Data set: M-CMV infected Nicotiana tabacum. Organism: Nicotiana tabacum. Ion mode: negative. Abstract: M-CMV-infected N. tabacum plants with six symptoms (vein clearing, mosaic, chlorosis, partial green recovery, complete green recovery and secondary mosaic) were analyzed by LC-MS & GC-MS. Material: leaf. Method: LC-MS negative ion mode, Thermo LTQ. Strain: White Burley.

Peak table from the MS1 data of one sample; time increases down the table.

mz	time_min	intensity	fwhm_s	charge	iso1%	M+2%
607.4	5.66	6.1e3	4	-	-	-
939.6	5.67	4.5e4	12	-	-	-
380.0	5.67	1.3e4	4	-	-	-
307.5	5.67	9.2e3	4	1	23	-
815.9	5.67	5.8e3	11	-	-	-
314.6	5.68	5.9e3	3	-	-	-
499.5	5.68	1.3e5	2	1	27	7
594.2	5.69	2.6e4	2	-	-	-
511.6	5.69	1.3e4	2	-	-	-
647.8	5.69	7.2e3	9	-	-	-
819.3	5.69	6.3e3	10	1	74	-
940.6	5.70	2.3e4	5	1	35	-
179.1	5.70	1.8e4	86	-	-	-
580.4	5.70	1.2e4	2	1	53	10
773.3	5.70	4.8e5	6	1	45	12
937.5	5.70	1.2e5	11	1	67	-
185.1	5.70	1.5e4	87	-	-	-
358.2	5.70	1.2e4	3	-	-	-
816.9	5.70	6.5e3	9	-	-	-
885.7	5.70	6.2e3	3	1	90	-
887.3	5.71	2.8e4	21	-	-	-
737.7	5.71	7.3e3	11	-	-	-
183.2	5.71	6.5e3	75	-	-	-
762.7	5.71	5.6e3	15	-	-	-
525.5	5.72	3.0e4	2	1	29	18
873.1	5.72	1.3e4	6	-	-	-
649.9	5.72	5.9e3	3	-	-	-
318.7	5.73	3.5e6	2	1	18	2
317.7	5.73	7.8e5	2	-	-	-
637.7	5.73	2.0e5	2	1	42	9
636.8	5.73	1.4e5	2	-	-	-
635.7	5.73	4.7e4	2	-	-	-
676.4	5.73	3.4e4	2	1	35	-
356.5	5.73	2.1e4	4	-	-	-
764.6	5.73	1.3e4	2	1	77	24
675.0	5.73	9.7e3	3	-	-	-
316.8	5.73	1.5e5	2	-	-	-
664.5	5.73	2.0e4	2	1	43	-
315.9	5.73	1.9e4	2	-	-	-
364.3	5.73	1.3e4	2	1	34	-
